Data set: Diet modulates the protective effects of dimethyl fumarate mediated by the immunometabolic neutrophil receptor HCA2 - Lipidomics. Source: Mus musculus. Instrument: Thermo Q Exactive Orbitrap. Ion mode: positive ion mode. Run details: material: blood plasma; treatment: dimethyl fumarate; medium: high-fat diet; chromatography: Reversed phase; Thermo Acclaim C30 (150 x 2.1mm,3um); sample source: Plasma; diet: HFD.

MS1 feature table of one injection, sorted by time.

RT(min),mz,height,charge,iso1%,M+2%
11.08,1606.680,6.5e6,2,142,-
11.08,1581.206,2.0e6,-,-,-
11.13,2383.786,1.1e7,1,48,-
11.13,617.514,8.4e6,-,-,-
11.13,2383.285,7.9e6,1,35,-
11.13,786.356,4.7e6,-,-,-
11.13,748.588,3.7e6,-,-,-
11.13,2787.068,2.8e6,-,-,-
11.13,1985.476,2.2e6,-,-,-
11.19,1964.992,1.1e7,2,239,-
11.19,1571.981,8.0e6,1,102,-
11.19,1572.409,6.7e6,1,105,-
11.19,1573.027,6.6e6,-,-,-
11.19,787.485,3.9e6,-,-,-
11.19,393.293,3.3e6,-,-,-
11.19,1600.656,2.9e6,-,-,-
11.19,262.085,2.3e6,-,-,-
11.19,2373.299,2.3e6,-,-,-
11.19,2643.626,2.2e6,-,-,-
11.19,1504.125,2.1e6,-,-,-
11.19,262.196,1.8e6,-,-,-
11.19,264.750,8.6e5,-,-,-
11.23,2763.078,9.4e6,1,66,50
11.23,2751.589,8.7e6,1,115,36
11.23,2762.583,8.3e6,1,109,52
11.23,1975.978,7.6e6,2,211,-
11.23,1572.367,4.3e6,-,-,-
11.23,393.043,3.6e6,2,52,-
11.23,2378.263,3.1e6,2,183,-
11.23,786.440,3.0e6,-,-,-
11.23,1984.969,2.1e6,1,99,-
11.23,269.847,1.5e6,-,-,-
11.23,269.918,1.4e6,-,-,-
11.23,262.140,1.1e6,-,-,-
11.23,263.362,9.5e5,-,-,-
11.26,1583.186,9.0e6,2,183,-
11.26,2368.782,4.6e6,2,305,-
11.26,2773.069,3.1e6,2,243,-
11.26,1530.140,3.0e6,1,110,-
11.26,264.527,1.8e6,-,-,-
11.26,264.639,1.7e6,-,-,-
11.26,264.583,1.7e6,-,-,-
11.26,264.694,8.6e5,-,-,-
11.31,1986.969,8.0e6,2,233,-
11.31,1190.393,5.6e6,2,182,-
11.31,744.555,2.9e6,-,-,-
11.31,2414.757,2.5e6,-,-,-
11.31,1599.652,1.4e6,-,-,-
11.36,2383.746,1.1e7,-,-,-
11.36,1606.680,3.6e6,-,-,-
11.36,797.593,3.4e6,2,110,-
11.36,2022.465,2.9e6,1,67,68
11.36,2362.256,2.7e6,-,-,-
11.36,2022.962,2.6e6,-,-,-
11.36,2776.565,2.5e6,-,-,-
11.36,1628.169,2.1e6,2,169,-
11.36,2001.465,2.1e6,-,-,-
11.36,2375.742,1.6e6,-,-,-
11.36,1575.670,1.6e6,-,-,-
11.36,1560.197,1.3e6,1,107,-
11.41,1201.381,1.1e7,2,145,-
11.41,1576.127,8.7e6,1,105,83
11.41,1585.653,5.2e6,2,103,-
11.41,684.559,3.4e6,1,50,-
11.41,2385.216,2.8e6,-,-,-
11.41,752.563,2.6e6,-,-,-
11.41,637.554,2.6e6,-,-,-
11.41,2023.940,2.1e6,-,-,-
11.41,2416.241,2.1e6,1,93,-
11.41,1629.670,1.9e6,-,-,-
11.41,1568.166,1.8e6,1,78,-
11.41,1608.181,1.8e6,-,-,-
11.41,2029.960,1.4e6,-,-,-
11.46,1618.175,6.1e6,-,-,-
11.46,605.551,3.6e6,1,58,-
11.46,1662.162,3.6e6,1,117,52
11.46,1599.112,3.4e6,1,67,-
11.46,790.532,3.4e6,1,59,-
11.46,1597.649,3.0e6,-,-,-
11.46,809.085,2.8e6,1,34,-
11.46,1213.379,2.3e6,2,106,-
11.46,1235.377,2.2e6,2,154,-
11.46,1475.106,2.0e6,1,86,-
11.46,1468.889,1.7e6,1,78,-
11.46,845.650,1.4e6,-,-,-
11.46,1630.164,1.4e6,2,111,-
11.46,1269.365,1.3e6,2,93,-
11.46,2011.454,1.2e6,-,-,-
11.46,1631.656,1.0e6,-,-,-
11.46,1244.372,1.0e6,-,-,-
11.46,1188.878,8.5e5,-,-,-
11.46,1485.914,8.3e5,1,85,-
11.46,1731.150,7.5e5,-,-,-
11.49,824.557,4.2e6,1,54,23
11.49,806.568,1.6e6,-,-,-
11.49,1236.878,1.4e6,-,-,-
11.49,689.515,1.2e6,-,-,-
11.49,753.613,1.2e6,-,-,-
11.49,611.541,1.1e6,-,-,-
11.49,1679.147,1.1e6,-,-,-
11.49,812.520,1.1e6,-,-,-
11.49,1643.165,1.0e6,-,-,-
11.49,1247.880,8.7e5,2,121,-
11.49,831.639,8.4e5,-,-,-
11.49,1640.667,8.2e5,-,-,-
11.49,1635.219,6.9e5,-,-,-
11.54,893.561,2.4e6,1,51,-
11.54,944.558,2.0e6,1,61,-
11.54,870.596,1.8e6,-,-,-
11.54,827.589,1.7e6,1,55,-
11.54,900.573,1.6e6,1,69,-
11.54,1640.126,1.5e6,-,-,-
11.54,1426.095,1.4e6,-,-,-
11.54,771.642,1.4e6,-,-,-
11.54,890.589,1.1e6,-,-,-
11.54,866.537,1.1e6,-,-,-
11.59,740.556,2.2e6,-,-,-
11.59,871.663,1.1e6,-,-,-
11.59,780.552,1.1e6,-,-,-
11.59,804.551,7.8e5,-,-,-
11.65,835.668,8.8e6,-,-,-
11.65,844.618,5.9e6,1,46,-
11.65,745.623,5.0e6,1,50,-
11.65,1552.130,2.4e6,-,-,-
11.65,758.606,2.0e6,-,-,-
11.65,1226.891,1.8e6,2,77,-
11.65,788.518,1.7e6,-,-,-
11.65,807.573,7.7e5,-,-,-
11.65,773.589,6.6e5,-,-,-
11.69,1644.191,9.6e6,1,100,99
11.69,766.536,5.0e6,-,-,-
11.69,752.560,4.8e6,1,55,-
11.69,1602.142,4.4e6,1,101,-
11.69,1530.147,4.3e6,1,91,-
11.69,874.571,3.5e6,1,60,-
11.69,846.635,2.1e6,-,-,-
11.69,1442.872,2.0e6,1,78,-
11.69,1251.396,2.0e6,2,201,-
11.69,884.615,1.6e6,-,-,-
11.69,766.573,1.4e6,1,47,-
11.69,1655.219,1.3e6,-,-,-
11.69,1635.665,1.2e6,1,93,-
11.69,1231.899,8.2e5,1,90,-
11.69,1244.905,6.4e5,2,145,-
11.69,916.556,5.6e5,-,-,-
11.76,1556.163,4.9e6,1,82,46
11.76,1610.222,3.9e6,1,99,-
11.76,796.585,3.6e6,-,-,-
11.76,1276.405,3.6e6,2,119,-
11.76,1670.710,3.4e6,1,114,-
11.76,1684.217,3.3e6,-,-,-
11.76,1632.227,3.0e6,1,130,-
11.76,982.688,3.0e6,1,73,-
11.76,1660.232,2.8e6,1,64,43
11.76,837.684,2.2e6,-,-,-
11.76,1656.236,2.2e6,1,88,107
11.76,1682.217,2.0e6,2,172,-
11.76,1586.219,1.9e6,-,-,-
11.76,1668.191,1.8e6,1,145,-
11.76,859.099,1.6e6,-,-,-
11.76,2087.997,1.5e6,-,-,-
11.76,1762.194,1.4e6,1,120,71
11.76,1692.201,1.3e6,-,-,-
11.76,848.105,1.2e6,-,-,-
11.76,1712.180,1.2e6,1,103,-
11.76,1704.200,1.1e6,-,-,-
11.76,1623.665,1.1e6,-,-,-
11.76,1680.220,1.1e6,-,-,-
11.76,1311.400,1.1e6,-,-,-
11.76,1663.697,1.1e6,-,-,-
11.76,1286.392,1.1e6,2,100,-
11.76,1258.412,9.8e5,-,-,-
11.76,1651.692,9.3e5,-,-,-
11.76,1635.229,8.9e5,-,-,-
11.76,1256.908,6.3e5,-,-,-
11.76,1219.395,5.9e5,-,-,-
11.82,1599.213,6.3e6,1,50,-
11.82,1264.403,3.8e6,2,159,-
11.82,1614.172,3.4e6,-,-,-
11.82,1738.197,2.8e6,1,90,55
11.82,1717.206,2.0e6,-,-,-
11.82,1657.703,1.7e6,2,135,-
11.82,1645.699,1.7e6,-,-,-
11.82,1299.398,1.4e6,-,-,-
11.82,1239.393,1.4e6,2,133,-
11.82,1635.153,1.4e6,1,75,-
11.82,2063.999,1.1e6,-,-,-
11.82,1299.904,1.1e6,-,-,-
11.82,994.571,1.1e6,1,55,-
11.82,838.707,1.0e6,-,-,-
11.82,1640.181,1.0e6,2,100,-
11.82,1688.176,9.4e5,1,90,-
11.82,829.681,8.9e5,-,-,-
11.82,836.111,8.3e5,-,-,-
11.82,1564.162,8.1e5,-,-,-
11.82,1228.903,8.1e5,-,-,-
11.82,1678.210,7.8e5,1,119,-
11.82,895.667,7.4e5,-,-,-
11.82,1274.390,6.9e5,-,-,-
11.88,926.586,8.7e6,1,56,18
11.88,797.654,8.1e6,1,48,16
11.88,902.586,7.8e6,1,47,14
11.88,1588.162,3.1e6,1,107,62
11.88,798.541,2.3e6,1,38,-
11.88,635.540,2.2e6,-,-,-
11.88,842.601,1.6e6,1,59,-
11.88,1653.189,1.6e6,-,-,-
11.88,850.570,1.5e6,-,-,-
11.88,943.575,1.5e6,1,43,-
11.88,970.575,1.0e6,-,-,-
11.88,819.640,9.9e5,-,-,-
11.94,790.611,8.0e6,1,50,13
11.94,782.571,7.8e6,-,-,-
11.94,1557.200,1.4e6,1,122,-
11.94,1607.218,1.2e6,1,122,-
11.94,1532.201,1.1e6,1,116,-
11.94,1578.178,1.1e6,1,97,-
11.94,1629.199,1.0e6,1,148,-
11.94,1220.400,6.3e5,-,-,-
11.94,1206.893,5.9e5,-,-,-
11.94,864.574,5.4e5,-,-,-
11.94,728.595,4.7e5,-,-,-
11.99,816.588,5.6e6,1,51,-
11.99,613.556,3.0e6,1,31,-
11.99,1582.211,2.1e6,1,91,43
11.99,1604.196,1.6e6,1,100,-
11.99,919.577,1.1e6,-,-,-
11.99,1554.184,1.1e6,1,104,-
11.99,746.663,6.2e5,-,-,-
11.99,765.620,4.6e5,-,-,-
11.99,894.562,4.4e5,-,-,-
11.99,1220.901,3.7e5,-,-,-
11.99,1194.892,3.1e5,-,-,-
12.04,742.573,9.6e6,1,44,-
12.04,1636.230,1.5e6,1,92,46
12.04,808.619,5.7e5,-,-,-
12.04,1246.904,5.2e5,-,-,-
12.04,884.574,4.8e5,-,-,-
12.04,853.565,4.3e5,-,-,-
12.04,901.575,4.2e5,-,-,-
12.04,830.610,3.7e5,-,-,-
12.08,914.587,4.8e6,1,52,19
12.08,865.651,2.7e6,-,-,-
12.08,754.575,1.8e6,1,51,-
12.08,771.639,1.7e6,-,-,-
12.08,872.653,1.5e6,1,56,-
12.08,1468.891,1.3e6,-,-,-
12.08,1592.197,1.2e6,1,81,-
12.08,931.578,7.4e5,1,65,-
12.08,1514.189,7.1e5,-,-,-
12.08,1571.220,6.9e5,-,-,-
12.08,1490.871,5.5e5,-,-,-
12.08,793.621,5.1e5,-,-,-
12.08,1485.918,4.5e5,-,-,-
12.08,1492.205,4.3e5,-,-,-
12.08,1567.187,4.3e5,-,-,-
12.08,887.632,3.6e5,-,-,-
12.08,798.597,3.0e5,-,-,-
12.14,862.572,8.0e5,-,-,-
12.14,904.556,7.9e5,1,51,-
12.14,982.574,6.9e5,1,59,-
12.14,827.665,6.1e5,1,48,-
12.14,883.668,4.8e5,-,-,-
12.14,1050.563,4.0e5,1,55,-
12.14,972.547,3.5e5,-,-,-
12.20,861.685,1.0e6,1,52,-
12.20,563.465,8.0e5,-,-,-
12.20,900.571,7.2e5,-,-,-
12.20,804.591,4.7e5,-,-,-
12.20,1541.170,2.0e5,-,-,-
12.25,794.571,7.0e6,1,51,-
12.25,639.497,6.6e6,1,40,-
12.25,691.529,5.8e6,1,48,-
12.25,686.573,2.3e6,1,54,-
12.25,634.541,2.0e6,1,47,-
12.25,653.551,1.6e6,1,50,-
12.25,669.546,1.3e6,-,-,-
12.25,816.552,1.1e6,1,43,-
12.25,617.515,9.0e5,1,58,-
12.25,599.504,7.0e5,-,-,-
12.25,838.535,6.7e5,-,-,-
12.25,629.551,6.6e5,-,-,-
12.25,1385.098,5.1e5,1,123,-
12.25,724.527,4.7e5,-,-,-
12.25,1425.089,2.8e5,-,-,-
12.30,637.556,4.7e6,1,46,-
12.30,800.559,3.3e6,1,47,-
12.30,774.630,2.1e6,-,-,-
12.30,702.545,2.0e6,1,41,-
12.30,589.481,1.7e6,-,-,-
12.30,822.540,1.6e6,1,64,-
12.30,770.571,1.5e6,-,-,-
12.30,688.587,1.2e6,-,-,-
12.30,1411.113,1.1e6,1,89,-
12.30,1477.120,7.3e5,1,90,48
12.30,549.488,6.4e5,-,-,-
12.30,1490.126,5.2e5,1,91,-
12.30,1437.128,4.7e5,1,109,56
12.30,1476.112,2.1e5,-,-,-
12.35,643.531,5.2e6,1,47,-
12.35,958.691,4.0e6,1,64,23
12.35,625.520,3.2e6,1,42,-
12.35,844.619,3.1e6,1,49,24
12.35,681.486,2.0e6,1,49,-
12.35,1308.035,1.3e6,1,86,-
12.35,589.556,1.2e6,1,40,-
12.35,339.289,9.1e5,-,-,-
12.35,1451.105,8.9e5,1,91,-
12.35,679.432,7.7e5,-,-,-
12.35,853.607,5.1e5,1,55,-
12.35,781.557,4.9e5,-,-,-
12.35,1026.563,3.2e5,1,71,-
12.35,703.577,1.9e5,-,-,-
12.41,770.607,1.1e7,1,43,-
12.41,890.586,4.7e6,1,56,18
12.41,1465.123,3.6e6,1,106,46
12.41,1503.138,2.0e6,1,96,-
12.41,792.589,1.9e6,1,41,-
12.41,1461.128,1.5e6,1,102,-
12.41,886.591,1.2e6,1,54,22
12.41,958.574,7.5e5,1,51,-
12.41,907.575,7.4e5,-,-,-
12.41,859.664,6.0e5,-,-,-
12.41,1616.200,4.9e5,-,-,-
12.41,880.555,3.2e5,1,60,-
12.41,954.579,2.9e5,-,-,-
12.46,774.542,5.0e6,1,45,-
12.46,984.706,3.5e6,1,72,22
12.46,1552.172,2.6e6,1,102,51
12.46,1590.185,2.1e6,1,107,54
12.46,1638.247,1.8e6,1,99,57
12.46,1622.215,1.7e6,1,73,51
12.46,1596.133,1.6e6,1,102,49
12.46,1574.147,1.6e6,1,101,46
12.46,612.543,1.5e6,-,-,-
12.46,1612.160,1.2e6,1,86,48
12.46,1548.171,1.2e6,1,79,51
12.46,1464.894,1.2e6,1,69,86
12.46,1600.235,1.1e6,1,109,50
12.46,605.551,1.1e6,1,45,-
12.46,1618.217,9.2e5,1,119,58
12.46,801.698,9.2e5,-,-,-
12.46,1596.231,8.7e5,1,106,-
12.46,1416.109,7.4e5,-,-,-
12.46,1656.228,6.1e5,1,121,89
12.46,1634.249,5.4e5,-,-,-
12.46,392.292,5.1e5,-,-,-
12.46,1527.369,5.0e5,2,223,-
12.46,1174.736,4.3e5,2,165,-
12.46,801.719,3.8e5,-,-,-
12.46,1570.151,3.6e5,1,103,-
12.46,361.273,3.4e5,-,-,-
12.46,1565.170,3.1e5,-,-,-
12.46,1629.184,3.0e5,-,-,-
12.46,1562.148,2.6e5,-,-,-
12.52,850.630,2.4e6,-,-,-
12.52,1660.227,2.3e6,1,78,49
12.52,876.589,1.2e6,1,61,-
12.52,1526.868,1.2e6,1,93,37
12.52,774.930,1.0e6,2,61,-
12.52,1634.139,8.6e5,1,142,87
12.52,1698.240,7.9e5,1,88,68
12.52,1676.258,7.1e5,1,108,50
12.52,897.681,6.4e5,1,61,-
12.52,1516.379,6.1e5,-,-,-
12.52,864.510,5.7e5,1,48,-
12.52,842.108,5.3e5,-,-,-
12.52,1194.746,4.6e5,-,-,-
12.52,932.501,3.7e5,-,-,-
12.52,1648.217,3.3e5,-,-,-
12.52,855.670,3.1e5,-,-,-
12.52,1240.416,2.8e5,-,-,-
12.52,1540.168,2.5e5,-,-,-
12.57,928.602,4.0e6,1,59,19
12.57,503.108,1.2e6,-,-,-
12.57,996.591,6.4e5,1,58,-
12.57,945.592,6.0e5,1,59,-
12.57,704.559,5.7e5,1,39,-
12.57,1594.859,4.3e5,1,93,-
12.57,908.580,4.0e5,-,-,-
12.57,1064.578,3.7e5,-,-,-
12.57,918.572,3.5e5,-,-,-
12.57,942.615,3.3e5,1,73,-
12.57,888.647,3.2e5,-,-,-
12.62,766.611,9.9e6,1,49,11
12.62,856.582,3.6e5,-,-,-
12.67,875.623,8.3e5,-,-,-
12.72,807.635,8.0e6,1,50,13
12.72,870.635,2.7e6,1,51,19
12.72,1500.853,1.4e6,1,107,-
12.72,761.922,1.2e6,1,44,-
12.72,884.615,7.7e5,1,67,-
12.72,1279.823,5.2e5,-,-,-
12.77,1208.004,8.6e6,-,-,-
12.77,863.633,3.1e6,-,-,-
12.77,934.690,2.8e6,1,66,-
12.77,1438.878,1.0e6,1,114,86
12.77,1143.220,9.2e5,-,-,-
12.77,1415.105,8.2e5,-,-,-
12.77,920.556,6.3e5,-,-,-
